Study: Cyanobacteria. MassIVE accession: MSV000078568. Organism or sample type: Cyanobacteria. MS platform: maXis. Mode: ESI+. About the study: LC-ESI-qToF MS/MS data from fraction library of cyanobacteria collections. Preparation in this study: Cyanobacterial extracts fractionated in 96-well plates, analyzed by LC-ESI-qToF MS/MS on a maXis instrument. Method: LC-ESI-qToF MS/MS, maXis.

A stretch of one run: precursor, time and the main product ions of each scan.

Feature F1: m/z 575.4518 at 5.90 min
150.021/3, 155.042/3, 183.116/3, 219.031/3
223.064/4, 233.072/4, 233.145/3, 254.107/3
277.187/3, 277.212/3, 289.094/3, 289.142/3
293.039/3, 299.061/4, 299.160/100, 300.167/26
301.186/4, 308.075/3, 317.172/15, 318.172/9
319.177/3, 327.093/3, 332.136/4, 340.178/4
345.237/3, 358.148/4, 367.208/3, 372.158/3
379.243/3, 419.214/3, 429.156/3, 433.077/3
451.234/3, 467.253/3, 572.299/3, 573.278/4

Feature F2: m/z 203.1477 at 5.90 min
47.003/4, 89.921/6, 103.051/6, 105.069/6
115.056/6, 117.068/5, 119.083/5, 121.065/17
128.059/5, 130.073/5, 131.052/4, 131.084/5
132.053/5, 133.068/6, 133.098/4, 141.066/9
142.087/4, 143.929/4, 145.063/12, 146.070/21
155.064/5, 158.072/5, 159.946/5, 160.049/4
161.095/100, 162.098/18, 167.036/4, 170.072/7
174.073/7, 175.109/8, 177.983/5, 180.983/5
186.100/5, 187.030/5, 201.078/4, 201.157/4

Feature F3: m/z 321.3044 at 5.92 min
54.995/26, 148.117/27, 160.130/30, 161.136/22
167.100/17, 183.162/27, 188.134/30, 192.142/27
193.084/28, 207.097/100, 216.120/21, 222.144/24
225.101/33, 227.145/24, 238.932/23, 242.991/25
247.202/33, 249.187/28, 254.314/27, 263.231/31
275.166/27, 277.176/24, 278.217/25, 281.256/21
283.094/25, 303.232/70, 304.342/23, 319.185/78
319.220/34, 319.260/23, 319.324/32

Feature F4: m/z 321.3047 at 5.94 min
107.048/29, 137.092/27, 149.136/26, 155.000/26
164.086/24, 164.146/30, 177.123/36, 178.230/30
185.130/26, 188.169/38, 193.150/34, 196.185/35
200.131/25, 201.123/26, 207.104/68, 211.066/30
219.117/28, 240.195/30, 246.081/26, 249.143/25
255.133/27, 256.910/27, 259.137/30, 263.234/48
266.183/30, 276.713/41, 277.219/27, 284.086/26
299.134/29, 302.191/31, 303.235/100, 304.249/28
317.166/25, 319.188/79, 319.281/44

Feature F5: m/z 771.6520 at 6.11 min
107.969/60, 133.988/63, 136.048/74, 148.089/94
151.114/82, 157.104/66, 161.016/66, 193.087/88
213.127/63, 226.956/72, 245.092/62, 259.121/86
269.159/58, 289.152/69, 297.175/58, 307.125/62
315.163/68, 321.161/60, 338.106/65, 348.064/62
349.164/62, 352.167/65, 403.248/58, 442.284/71
446.276/60, 455.279/62, 460.875/63, 495.765/91
497.029/63, 620.868/100, 636.087/60, 657.777/88
672.407/74, 697.159/75, 717.304/63, 767.539/85

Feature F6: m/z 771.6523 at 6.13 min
97.066/86, 140.067/57, 145.812/67, 177.143/68
181.046/62, 186.845/57, 192.090/62, 208.987/75
235.128/64, 245.120/76, 266.189/60, 272.177/57
277.130/59, 283.100/64, 291.189/76, 343.217/65
349.167/84, 359.236/60, 383.205/59, 397.201/68
410.258/84, 430.918/100, 435.215/67, 499.408/64
499.862/79, 520.163/64, 544.822/78, 566.282/57
613.413/57, 634.722/57, 647.762/59, 665.869/71
719.367/64, 767.537/67, 769.280/83, 769.418/71

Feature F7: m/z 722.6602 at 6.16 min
109.061/98, 131.073/68, 132.983/75, 157.068/100
163.037/86, 208.068/72, 214.144/79, 227.106/72
247.205/67, 255.160/54, 287.146/72, 299.040/65
330.281/84, 335.128/53, 338.900/93, 375.212/70
377.199/72, 381.217/67, 383.236/72, 389.121/79
408.318/70, 413.108/63, 435.223/72, 441.233/61
443.167/79, 445.284/65, 486.877/61, 537.435/79
572.392/63, 607.146/75, 645.935/67, 659.794/61
675.221/61

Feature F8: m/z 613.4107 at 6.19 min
301.140/30, 302.145/6, 333.205/4, 334.207/2
335.125/100, 336.129/24, 337.133/2

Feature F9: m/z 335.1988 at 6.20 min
91.051/11, 95.047/6, 95.064/6, 113.030/6
113.060/7, 149.102/6, 162.965/8, 165.974/7
179.006/7, 180.115/9, 187.145/7, 189.068/6
191.170/6, 193.964/6, 197.978/7, 207.132/7
208.958/6, 209.104/7, 225.029/6, 233.175/7
235.066/7, 235.132/27, 241.269/6, 243.040/8
243.263/6, 250.022/6, 252.077/6, 253.115/9
255.008/7, 255.167/6, 256.902/6, 261.044/6
280.051/6, 297.116/7, 307.163/7, 333.201/100

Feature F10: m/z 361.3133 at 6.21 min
110.975/3, 123.112/3, 137.061/4, 141.024/3
145.003/3, 147.979/4, 148.998/4, 152.966/3
153.047/4, 157.108/3, 166.941/3, 178.998/3
194.974/4, 217.048/4, 219.977/3, 221.962/3
224.158/4, 235.029/3, 235.073/4, 240.099/4
250.938/4, 255.107/3, 279.051/7, 279.166/4
292.977/3, 297.059/6, 299.063/3, 299.156/3
301.140/100, 302.147/14, 303.148/6, 306.053/4
313.077/3, 336.066/3, 338.082/3, 359.224/10

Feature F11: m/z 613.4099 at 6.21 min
301.141/26, 302.144/7, 333.203/7, 335.125/100
336.129/21, 337.128/3

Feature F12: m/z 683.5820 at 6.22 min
107.084/41, 129.990/39, 131.083/44, 149.095/48
153.071/51, 174.060/39, 193.139/45, 219.096/44
222.989/41, 235.128/41, 235.166/43, 245.079/48
255.323/43, 262.040/40, 270.138/42, 283.096/44
301.143/93, 324.097/39, 335.124/100, 336.134/86
336.942/45, 337.121/42, 363.194/44, 375.168/44
388.255/44, 395.211/44, 401.941/43, 402.228/44
402.280/43, 404.236/41, 407.131/43, 457.334/40
459.221/40, 463.251/51, 475.250/39, 521.324/40

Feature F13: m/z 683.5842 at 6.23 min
163.056/24, 170.097/21, 172.946/24, 176.121/25
186.078/25, 225.022/33, 229.010/26, 229.118/25
235.050/31, 237.022/22, 250.995/22, 263.084/21
281.064/22, 282.105/27, 290.183/24, 299.197/22
301.140/82, 302.140/63, 330.855/22, 333.219/21
335.081/23, 335.123/100, 336.129/34, 350.147/29
371.070/22, 375.209/23, 403.119/31, 405.260/22
413.875/23, 420.948/22, 425.976/25, 453.274/24
474.742/33, 501.231/32, 543.807/23, 597.309/39

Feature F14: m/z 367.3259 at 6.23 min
149.092/7, 165.159/5, 166.076/6, 194.998/7
203.151/6, 222.858/5, 229.007/4, 235.129/27
236.070/5, 236.134/7, 238.074/5, 239.990/5
241.141/7, 257.002/6, 261.039/5, 269.039/5
276.155/6, 293.078/5, 301.141/100, 302.142/28
303.158/7, 307.130/9, 311.072/9, 319.055/7
319.223/15, 327.159/7, 329.672/11, 342.166/5
345.224/5, 348.140/5, 365.134/6, 365.218/6
365.267/5

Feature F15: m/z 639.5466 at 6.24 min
99.081/21, 149.024/21, 170.097/23, 185.070/17
215.088/17, 226.955/17, 244.145/17, 253.075/17
254.071/17, 261.045/31, 273.121/18, 279.053/69
279.162/18, 280.059/30, 297.067/30, 297.115/21
298.069/30, 299.066/19, 301.137/58, 345.242/17
359.217/39, 360.242/24, 361.234/100, 362.239/38
362.937/17, 363.109/55, 363.251/37, 364.109/22
365.260/52, 371.185/18, 381.123/47, 382.135/28
385.251/20, 490.178/21, 502.211/19, 619.675/20

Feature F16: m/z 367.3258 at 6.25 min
92.927/7, 146.998/7, 149.095/17, 150.102/7
177.091/7, 193.124/6, 194.132/7, 196.134/6
207.871/8, 213.009/6, 226.149/6, 235.130/100
236.135/11, 239.128/6, 248.115/9, 250.006/6
251.080/7, 257.002/16, 257.147/6, 275.161/6
280.107/6, 285.077/7, 301.140/97, 304.885/6
309.909/8, 312.172/7, 319.222/54, 320.223/6
330.222/7, 337.235/12, 347.116/6, 347.164/7
348.047/7, 365.138/6, 365.225/12, 365.271/9

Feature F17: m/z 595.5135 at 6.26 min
115.112/30, 179.133/23, 184.105/22, 197.155/20
197.197/24, 199.113/28, 236.055/23, 239.023/21
245.103/29, 257.128/20, 259.110/26, 301.133/29
307.143/23, 313.147/20, 317.117/100, 317.210/21
318.113/32, 319.115/52, 319.221/30, 321.199/22
324.928/26, 326.156/23, 349.172/22, 377.333/23
381.196/20, 437.219/24, 437.731/27, 439.744/27
443.118/19, 454.194/24, 457.278/20, 492.149/22
509.267/30, 510.271/30, 562.356/20, 595.511/22

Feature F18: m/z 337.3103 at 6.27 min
135.076/6, 148.086/16, 149.093/100, 150.096/24
151.073/5, 153.123/4, 166.102/8, 179.072/5
191.142/5, 193.120/6, 194.128/33, 195.133/6
205.164/5, 209.115/12, 210.057/6, 211.120/5
212.135/5, 222.162/5, 223.133/9, 235.135/8
249.147/12, 250.151/5, 251.080/10, 257.104/10
259.145/5, 262.204/4, 263.159/11, 273.138/4
275.078/4, 279.222/9, 292.234/5, 296.260/5
319.225/46, 320.229/6, 335.127/9, 335.204/6

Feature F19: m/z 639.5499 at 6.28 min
103.987/10, 110.038/11, 153.071/10, 159.038/15
169.089/12, 174.067/10, 192.117/10, 194.110/12
195.121/9, 199.149/10, 203.071/9, 221.058/13
233.108/10, 251.250/11, 263.126/11, 279.064/17
285.135/11, 302.159/12, 316.080/10, 330.913/11
337.241/13, 342.136/17, 343.212/9, 359.218/100
360.222/16, 361.235/37, 363.247/51, 364.243/15
365.138/11, 381.117/15, 413.211/11, 418.104/12
445.152/9, 458.287/13, 507.074/10, 637.218/10

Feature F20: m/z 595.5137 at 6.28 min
155.066/61, 161.136/36, 165.090/38, 186.005/41
187.065/40, 204.979/32, 215.102/37, 224.137/35
227.099/43, 237.111/37, 251.073/33, 257.113/38
265.134/32, 266.282/33, 271.145/37, 275.121/35
279.112/38, 298.128/33, 314.179/43, 317.116/100
318.112/39, 319.105/33, 319.225/68, 320.221/40
358.123/35, 368.163/33, 397.266/32, 437.205/47
437.714/37, 438.240/47, 439.223/40, 446.299/36
480.373/33, 499.975/38, 593.351/37, 593.469/40

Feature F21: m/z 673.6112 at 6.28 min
46.985/10, 109.075/8, 116.991/8, 131.015/9
147.114/10, 159.079/8, 173.055/9, 182.091/10
186.937/8, 201.097/8, 203.091/8, 215.113/12
228.113/11, 243.213/8, 245.113/22, 246.141/8
257.109/15, 271.001/9, 297.166/8, 335.161/8
339.118/8, 341.204/20, 342.204/10, 343.212/8
359.218/100, 360.218/32, 361.236/13, 376.120/9
385.231/8, 392.249/8, 393.221/9, 396.248/8
397.200/14, 491.302/8, 502.260/8, 521.241/9

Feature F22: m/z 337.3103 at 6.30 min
144.153/5, 148.081/8, 149.024/6, 149.093/100
150.097/10, 160.989/5, 167.107/7, 193.119/5
194.128/29, 195.133/7, 209.111/11, 212.072/7
217.055/4, 222.156/6, 223.044/8, 223.130/16
235.130/27, 236.133/5, 239.091/9, 249.144/17
251.081/5, 253.071/9, 253.121/4, 261.220/5
263.160/14, 271.114/7, 279.058/10, 292.238/6
294.245/5, 296.258/13, 297.067/5, 303.223/4
319.224/15, 319.267/7, 320.226/4, 335.124/5

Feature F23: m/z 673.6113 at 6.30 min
116.991/6, 118.972/5, 131.090/6, 133.083/5
159.041/9, 173.019/5, 173.056/7, 175.038/5
184.065/6, 205.093/5, 213.094/5, 215.106/5
216.109/11, 217.121/9, 233.111/5, 245.110/14
245.184/5, 256.947/5, 257.118/7, 259.123/6
271.130/10, 275.069/5, 280.241/5, 285.131/6
299.328/6, 305.122/5, 320.225/5, 337.229/9
341.207/17, 342.212/7, 359.217/100, 360.220/21
361.168/7, 393.271/5, 397.222/9, 474.226/5

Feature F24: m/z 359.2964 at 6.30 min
116.975/6, 118.966/5, 152.086/5, 161.030/5
161.131/5, 173.053/5, 207.132/5, 215.099/3
216.108/13, 217.118/8, 234.864/5, 239.097/4
245.106/8, 246.123/6, 247.771/4, 249.952/4
253.105/4, 257.113/6, 261.046/4, 263.162/4
286.147/6, 297.063/6, 299.166/5, 301.142/100
302.141/20, 303.147/7, 319.147/5, 321.220/4
325.226/6, 335.201/4, 340.222/4, 341.211/8
342.199/6, 345.246/4, 357.199/4

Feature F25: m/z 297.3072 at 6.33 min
95.091/19, 98.068/16, 105.063/21, 109.100/35
113.092/19, 119.081/19, 123.114/18, 125.094/17
135.120/35, 137.132/19, 144.998/17, 145.101/20
147.114/32, 149.073/21, 149.095/18, 149.133/16
152.130/20, 155.107/18, 160.992/20, 165.131/17
183.139/22, 185.119/19, 186.976/19, 187.153/24
214.051/21, 218.058/19, 223.170/17, 233.233/19
235.058/21, 245.077/19, 251.241/25, 254.009/20
261.219/29, 273.080/18, 279.229/100, 295.214/18

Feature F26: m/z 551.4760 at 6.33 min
105.069/37, 156.095/40, 179.057/47, 199.085/40
203.069/45, 214.916/37, 215.094/63, 217.007/37
225.128/50, 239.095/44, 253.109/43, 261.136/47
272.068/44, 273.188/54, 277.096/47, 277.146/49
279.040/50, 287.140/46, 288.151/53, 290.035/52
310.162/45, 335.188/44, 336.220/52, 338.226/47
341.134/44, 353.160/100, 353.197/60, 375.188/39
381.998/48, 393.193/38, 463.054/45, 465.254/77
467.253/53, 495.312/40, 537.960/51, 549.336/53

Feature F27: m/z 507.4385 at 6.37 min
112.044/63, 113.056/91, 123.079/63, 135.119/67
136.048/68, 142.066/68, 193.125/100, 199.150/96
211.098/61, 215.092/84, 275.109/67, 293.042/82
301.142/67, 313.870/77, 326.106/74, 335.184/61
336.208/65, 337.241/51, 371.221/61, 392.696/95
396.158/82, 421.215/44, 422.232/51, 433.240/93
449.178/63, 460.156/86, 462.515/67, 465.824/88
466.168/65, 492.543/67, 504.261/70

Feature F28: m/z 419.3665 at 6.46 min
117.070/47, 128.059/55, 141.043/72, 171.069/78
177.125/58, 187.106/55, 193.136/69, 219.104/49
220.993/55, 240.148/55, 245.225/64, 279.229/54
280.064/53, 285.061/65, 291.167/54, 306.343/58
315.168/56, 329.200/82, 332.007/49, 336.255/53
337.235/78, 337.285/50, 338.240/99, 339.261/97
340.248/74, 341.195/51, 356.660/69, 360.238/49
367.350/53, 376.062/53, 399.260/47, 403.169/100
416.280/54, 416.348/56, 417.163/64, 417.217/54

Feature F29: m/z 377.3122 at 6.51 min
103.041/9, 105.069/7, 107.011/8, 145.996/9
147.109/7, 153.162/8, 159.044/7, 165.093/7
166.099/8, 185.127/7, 195.171/7, 207.169/7
221.112/7, 223.127/8, 235.154/7, 237.040/8
250.129/7, 250.151/7, 251.159/12, 261.145/10
277.132/8, 279.156/60, 280.157/14, 282.163/7
301.139/68, 302.068/8, 302.142/21, 308.153/7
335.190/11, 335.274/7, 336.201/8, 345.254/7
353.204/9, 359.220/7, 374.136/7, 375.248/100

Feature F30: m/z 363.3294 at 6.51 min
129.992/49, 131.092/57, 193.081/62, 195.127/66
212.890/47, 215.126/50, 217.250/74, 223.072/55
249.145/63, 253.140/62, 261.020/49, 262.169/54
274.149/49, 286.316/63, 288.106/51, 298.276/58
323.696/75, 345.235/50, 353.204/64, 361.108/67
361.172/51, 361.238/100, 361.713/47

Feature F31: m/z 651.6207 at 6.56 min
109.101/3, 124.915/3, 137.094/2, 155.113/3
165.088/3, 177.134/2, 182.083/3, 186.160/3
207.097/70, 208.102/9, 211.061/5, 247.198/2
261.223/3, 307.190/2, 317.047/2, 319.162/3
332.925/3, 337.132/3, 337.235/100, 338.236/28
339.195/3, 341.219/3, 354.278/3, 355.175/3
371.203/3, 377.230/3, 377.263/3, 381.208/3
381.262/3, 476.339/3, 497.217/2, 507.293/4
630.406/3, 631.435/3, 647.790/3, 649.424/3

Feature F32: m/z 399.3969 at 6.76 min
143.085/66, 160.997/76, 161.096/61, 195.135/58
208.110/71, 221.150/61, 228.095/80, 233.114/76
265.977/83, 267.218/86, 321.259/100, 331.231/59
341.125/59, 343.127/70, 357.231/76, 366.207/70
379.020/98, 397.247/95, 397.294/63, 399.395/61

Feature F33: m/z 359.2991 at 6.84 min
125.108/70, 148.073/72, 181.154/48, 220.931/56
227.179/65, 229.045/54, 239.176/53, 243.057/47
249.150/51, 251.893/67, 259.199/56, 263.112/61
274.055/48, 277.216/56, 282.907/49, 283.138/57
297.131/81, 301.141/61, 313.185/53, 321.243/56
330.192/56, 333.221/53, 356.281/100

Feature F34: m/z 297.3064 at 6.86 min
109.102/100, 140.011/38, 153.130/49, 158.960/48
159.083/49, 162.102/54, 179.141/40, 181.157/57
183.136/45, 201.924/41, 220.939/52, 221.120/47
226.949/52, 233.019/50, 233.119/57, 249.181/37
253.151/54, 261.079/39, 280.139/38, 283.778/48
295.226/36

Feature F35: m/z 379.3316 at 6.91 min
94.062/5, 139.964/6, 163.022/4, 163.109/6
166.095/5, 178.994/4, 182.058/5, 191.105/7
192.110/5, 205.040/6, 207.105/4, 219.127/5
227.016/4, 232.008/5, 232.057/4, 233.158/6
235.126/10, 245.083/4, 246.106/5, 249.142/11
250.154/7, 255.156/9, 255.216/6, 256.151/4
261.145/27, 262.068/4, 266.180/4, 277.137/6
279.157/100, 280.157/19, 301.143/20, 319.238/5
361.238/4, 363.192/4, 377.203/6, 377.276/5

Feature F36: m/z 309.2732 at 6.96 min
137.132/59, 149.025/61, 155.140/45, 158.021/63
161.132/49, 163.151/48, 167.073/59, 168.995/59
185.017/59, 199.041/49, 199.176/60, 207.102/50
209.134/63, 218.867/66, 221.157/75, 243.770/46
248.173/49, 251.062/46, 251.882/53, 252.044/56
258.107/51, 262.218/49, 265.187/56, 267.225/99
272.236/50, 279.207/45, 289.209/64, 289.257/69
293.243/41, 307.157/100, 307.195/48, 307.259/40

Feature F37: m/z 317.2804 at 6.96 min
107.085/63, 112.877/67, 155.036/58, 228.226/59
255.098/58, 299.191/60, 301.136/46, 315.116/45
315.225/100

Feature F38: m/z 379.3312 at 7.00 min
136.109/3, 179.102/6, 193.118/5, 208.143/4
223.131/12, 224.128/4, 231.944/7, 235.134/3
236.133/4, 237.143/5, 247.112/5, 250.152/5
251.091/5, 261.147/7, 266.180/5, 277.141/5
278.154/3, 279.154/57, 280.163/16, 281.163/6
285.150/4, 289.162/3, 295.230/5, 301.139/13
302.152/5, 303.118/6, 307.184/4, 318.200/3
321.139/4, 335.170/5, 335.221/4, 342.167/4
349.825/4, 363.305/4, 377.117/3, 377.230/100

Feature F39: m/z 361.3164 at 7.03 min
84.011/21, 118.976/15, 191.033/19, 199.103/20
201.090/15, 211.127/18, 214.005/18, 215.124/17
226.956/26, 231.100/22, 275.156/14, 277.222/17
282.903/19, 286.312/18, 289.094/15, 298.834/19
301.142/28, 301.274/15, 313.127/18, 315.229/17
323.378/15, 341.287/13, 351.158/17, 358.260/16
359.218/100, 359.338/14

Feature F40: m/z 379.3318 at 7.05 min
110.034/6, 125.059/5, 138.061/5, 158.967/5
163.067/6, 165.073/5, 179.071/5, 179.103/5
191.113/6, 193.084/12, 195.008/6, 195.118/9
213.109/6, 217.031/5, 223.128/6, 231.108/6
240.923/7, 249.140/15, 250.150/7, 261.144/20
267.229/5, 273.876/8, 277.151/12, 278.154/7
279.156/100, 280.157/24, 288.931/6, 295.236/5
298.244/5, 301.139/20, 311.258/6, 319.148/6
340.065/5, 355.170/6, 377.086/6, 377.232/26
